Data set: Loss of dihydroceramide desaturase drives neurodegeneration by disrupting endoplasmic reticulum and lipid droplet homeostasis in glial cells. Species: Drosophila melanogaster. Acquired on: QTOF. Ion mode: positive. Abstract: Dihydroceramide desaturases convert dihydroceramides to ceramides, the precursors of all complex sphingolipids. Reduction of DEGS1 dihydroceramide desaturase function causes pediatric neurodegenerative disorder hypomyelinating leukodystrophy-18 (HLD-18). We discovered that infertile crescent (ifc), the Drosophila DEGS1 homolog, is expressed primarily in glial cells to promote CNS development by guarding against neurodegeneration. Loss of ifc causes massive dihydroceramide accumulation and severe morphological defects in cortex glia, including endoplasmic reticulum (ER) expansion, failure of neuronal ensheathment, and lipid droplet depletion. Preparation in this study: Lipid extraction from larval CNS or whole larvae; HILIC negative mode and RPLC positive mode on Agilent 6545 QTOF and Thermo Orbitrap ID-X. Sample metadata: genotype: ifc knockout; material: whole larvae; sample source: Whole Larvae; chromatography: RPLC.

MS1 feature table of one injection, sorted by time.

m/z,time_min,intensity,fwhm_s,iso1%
780.559,18.37,1.4e3,7,58
704.557,18.40,1.9e3,8,-
114.091,18.40,1.5e3,25,-
645.449,18.46,8.7e3,6,46
708.613,18.46,2.2e3,7,71
694.599,18.46,1.6e3,5,46
118.150,18.46,1.4e3,100,-
818.590,18.48,2.2e3,6,74
805.580,18.51,1.9e3,7,59
563.464,18.53,3.3e3,5,50
579.437,18.53,1.9e3,6,-
800.624,18.54,1.4e3,10,72
288.922,18.55,2.2e3,139,-
814.632,18.57,3.8e3,8,59
730.571,18.57,2.3e3,6,55
792.555,18.61,6.4e3,9,55
769.556,18.61,3.8e3,7,-
790.533,18.62,3.5e3,7,52
1347.881,18.62,3.2e3,5,92
768.563,18.63,6.2e3,7,-
778.589,18.64,8.7e3,8,52
1342.925,18.64,2.6e3,5,80
787.555,18.64,1.5e3,9,51
794.565,18.64,1.5e3,11,-
285.243,18.64,1.4e3,6,-
549.488,18.65,6.6e3,6,43
1155.971,18.65,3.8e3,5,76
668.619,18.65,2.8e3,6,44
657.468,18.65,2.6e3,6,42
313.274,18.65,2.0e3,6,-
650.535,18.66,2.4e3,7,-
567.499,18.66,1.8e3,6,-
655.490,18.67,2.3e3,6,-
64.006,18.69,1.5e3,77,-
610.184,18.74,8.0e3,6,54
1277.941,18.74,1.7e3,6,93
311.258,18.75,2.5e3,11,-
339.290,18.75,2.4e3,6,-
683.484,18.75,1.8e3,6,-
802.632,18.76,2.3e3,8,-
